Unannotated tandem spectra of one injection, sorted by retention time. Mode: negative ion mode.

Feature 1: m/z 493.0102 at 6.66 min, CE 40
{"peak_list": [[51.0236, 94], [63.0352, 91], [78.0177, 76], [91.0408, 97], [93.9206, 94], [112.9856, 176], [150.9804, 84], [162.8976, 88], [256.7131, 94], [259.0041, 106], [268.0727, 100], [300.9928, 674], [308.9979, 130], [314.9977, 89], [324.9954, 145], [338.9937, 110], [344.9984, 102], [346.9967, 109], [359.8513, 102], [364.9896, 269], [373.0013, 250], [392.9946, 292], [412.9950, 299], [433.0028, 361], [452.9999, 343], [473.0046, 423], [493.0138, 999]]}

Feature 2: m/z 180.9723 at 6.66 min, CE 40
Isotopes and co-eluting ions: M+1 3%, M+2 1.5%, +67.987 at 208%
{"peak_list": [[59.0126, 33], [68.9945, 36], [71.0127, 39], [89.0233, 44], [101.0232, 51], [112.9845, 999], [132.9897, 27], [140.9947, 21], [160.9845, 23], [161.0011, 38], [166.0257, 33]]}

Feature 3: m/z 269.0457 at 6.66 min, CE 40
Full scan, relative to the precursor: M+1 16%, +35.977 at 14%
{"peak_list": [[116.9946, 19], [132.9799, 8], [132.9906, 6], [140.9967, 6], [141.0708, 6], [143.0506, 10], [152.9969, 9], [153.0708, 5], [154.9937, 13], [169.0656, 20], [171.0466, 13], [178.9940, 15], [180.9929, 6], [182.9894, 14], [188.9978, 10], [195.0465, 11], [197.0629, 14], [198.0341, 6], [199.0006, 7], [199.0408, 9], [200.9985, 12], [202.9945, 12], [204.9911, 7], [209.0045, 14], [211.0419, 8], [213.0553, 19], [220.9859, 13], [221.0056, 9], [223.0417, 11], [225.0575, 8], [227.0378, 14], [228.9882, 111], [240.9885, 39], [248.9965, 113], [252.0460, 7], [269.0455, 999]]}

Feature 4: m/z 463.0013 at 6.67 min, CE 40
{"peak_list": [[78.9582, 134], [92.9949, 113], [102.9482, 105], [112.9844, 58], [142.8640, 57], [146.9270, 70], [146.9394, 190], [152.9966, 217], [189.9195, 64], [190.9297, 157], [192.9906, 60], [213.8017, 114], [213.8268, 999], [235.0001, 96], [274.9965, 95], [290.9881, 155], [300.9725, 125], [301.0120, 111], [314.9902, 135], [326.9919, 173], [338.9911, 68], [342.9879, 182], [352.9887, 87], [354.9849, 111], [356.9830, 106], [362.9961, 212], [376.9874, 75], [382.9929, 298], [395.0000, 67], [395.1818, 166], [402.9929, 468], [422.9892, 473], [443.0035, 383]]}

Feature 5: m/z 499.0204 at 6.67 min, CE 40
{"peak_list": [[57.0338, 125], [92.9952, 169], [112.9855, 147], [158.9801, 405], [164.9984, 138], [190.9929, 124], [211.0036, 178], [215.7486, 860], [226.9689, 266], [226.9942, 139], [240.9911, 150], [264.9932, 256], [290.9917, 206], [300.9796, 368], [302.9915, 214], [314.9905, 311], [334.9964, 222], [350.9904, 194], [352.9901, 163], [355.0020, 193], [358.9919, 168], [367.9945, 145], [370.9985, 160], [398.9936, 250], [418.7675, 130], [418.9974, 400], [439.0032, 509], [459.0024, 581], [478.9955, 696], [499.0136, 999]]}

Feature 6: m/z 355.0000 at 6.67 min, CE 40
{"peak_list": [[68.9952, 39], [92.9954, 42], [116.9957, 42], [154.9923, 48], [178.9949, 76], [190.9923, 47], [202.9940, 55], [211.0012, 52], [216.9921, 93], [218.9868, 71], [220.9851, 41], [226.9950, 118], [228.9891, 203], [240.9928, 110], [244.9880, 84], [246.9992, 129], [248.9988, 60], [254.9890, 56], [264.9932, 109], [266.9904, 345], [268.9846, 59], [274.9921, 188], [278.9897, 40], [285.0003, 47], [286.9951, 66], [287.2283, 116], [290.9886, 53], [294.9860, 235], [295.0099, 119], [300.9876, 110], [306.9876, 117], [311.2652, 49], [314.9934, 752], [326.9912, 46], [334.9901, 506], [354.9960, 999]]}

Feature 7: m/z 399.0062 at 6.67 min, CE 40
{"peak_list": [[80.9643, 67], [116.9964, 51], [178.9949, 63], [190.9931, 38], [200.7997, 37], [202.9947, 52], [214.9950, 57], [216.9897, 36], [219.9937, 38], [223.0010, 55], [228.9903, 38], [240.9892, 80], [250.9942, 73], [252.9931, 141], [262.9970, 59], [264.9927, 73], [268.9857, 69], [271.0011, 75], [272.9980, 73], [288.9924, 66], [290.9846, 319], [298.9984, 122], [300.9939, 127], [309.9895, 53], [310.9926, 78], [314.9907, 38], [317.2100, 180], [318.9880, 343], [328.9861, 60], [330.9870, 66], [331.1953, 117], [338.9940, 555], [350.9920, 70], [358.9914, 512], [378.9950, 530], [399.0030, 999]]}

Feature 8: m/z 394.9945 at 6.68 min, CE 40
{"peak_list": [[92.9950, 57], [96.9597, 59], [102.9474, 253], [146.9373, 297], [190.9277, 320], [202.9941, 63], [214.2342, 494], [226.9937, 67], [238.9955, 92], [240.9887, 183], [247.0012, 73], [250.9957, 56], [259.0027, 99], [268.9884, 144], [274.9952, 59], [278.9890, 101], [286.9986, 94], [288.9934, 97], [290.9886, 80], [295.0008, 79], [300.9863, 155], [306.9865, 114], [309.0001, 65], [314.9937, 352], [326.9924, 158], [327.2174, 175], [328.9877, 85], [330.9839, 58], [334.9884, 328], [346.9988, 98], [347.1564, 76], [349.2083, 59], [354.9955, 412], [374.9974, 496], [377.1694, 95], [394.9937, 999]]}

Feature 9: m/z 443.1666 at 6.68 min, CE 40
{"peak_list": [[92.9952, 102], [102.9557, 533], [108.9903, 77], [110.9756, 109], [112.9845, 820], [137.0964, 450], [170.9444, 88], [180.9908, 88], [215.1915, 795], [216.9914, 99], [223.1367, 230], [238.9349, 252], [240.9919, 112], [245.1195, 189], [258.9998, 81], [266.9894, 95], [274.9967, 123], [276.9925, 124], [295.0036, 103], [296.9998, 102], [300.9872, 198], [306.9226, 89], [307.1960, 200], [314.9915, 253], [318.9862, 100], [322.9971, 78], [326.9922, 93], [329.1736, 999], [342.9908, 369], [354.9941, 119], [356.9822, 81], [362.9965, 367], [375.1839, 187], [382.9995, 382], [402.9973, 542], [423.0073, 556]]}

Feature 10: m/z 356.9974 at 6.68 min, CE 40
{"peak_list": [[92.9947, 142], [112.9854, 79], [116.9957, 115], [154.9931, 54], [170.9881, 52], [190.9934, 42], [192.9898, 54], [202.9943, 127], [204.9913, 64], [209.0041, 51], [215.2277, 56], [215.2531, 342], [216.9899, 41], [220.9846, 52], [221.0073, 49], [228.9914, 76], [229.0125, 45], [240.9883, 275], [247.0019, 69], [248.9976, 79], [252.9908, 48], [257.0085, 72], [266.9857, 265], [268.9830, 268], [276.9941, 308], [288.9941, 243], [290.9909, 160], [292.9853, 65], [296.9951, 403], [301.0062, 96], [306.9857, 51], [309.0003, 99], [316.9908, 628], [328.9888, 97], [336.9992, 621], [356.9965, 999]]}

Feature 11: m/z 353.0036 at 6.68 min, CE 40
{"peak_list": [[92.9952, 68], [96.9596, 78], [108.9905, 188], [116.9954, 81], [142.9931, 73], [148.9562, 297], [154.9926, 83], [178.9938, 90], [192.9919, 135], [197.1565, 91], [204.9902, 117], [213.1872, 78], [216.0972, 410], [216.9465, 142], [216.9892, 413], [226.9942, 102], [228.9909, 107], [236.9778, 74], [244.9822, 77], [245.0059, 104], [248.9995, 101], [254.9875, 85], [264.9886, 559], [266.9854, 831], [276.9910, 71], [284.9987, 254], [285.2115, 159], [286.9956, 76], [291.2373, 73], [292.9899, 418], [300.9917, 147], [302.9904, 156], [304.9897, 253], [312.9892, 621], [332.9872, 999], [335.2288, 140]]}

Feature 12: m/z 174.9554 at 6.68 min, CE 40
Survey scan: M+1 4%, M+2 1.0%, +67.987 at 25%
{"peak_list": [[118.9652, 321], [146.9603, 999], [160.9762, 39], [174.9555, 158]]}

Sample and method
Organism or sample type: Triticum aestivum
Instrument: Thermo Q Exactive HF-X Orbitrap
Preparation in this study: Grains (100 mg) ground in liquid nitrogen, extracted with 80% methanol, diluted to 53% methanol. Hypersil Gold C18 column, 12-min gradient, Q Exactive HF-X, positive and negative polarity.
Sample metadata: strain: Zhoumai 22; material: grain; method: negative polarity, C18; extract: 80% methanol; chromatography: Reversed phase; Thermo Hypersil GOLD C18 (100 x 2.1mm, 1.9um)
Project: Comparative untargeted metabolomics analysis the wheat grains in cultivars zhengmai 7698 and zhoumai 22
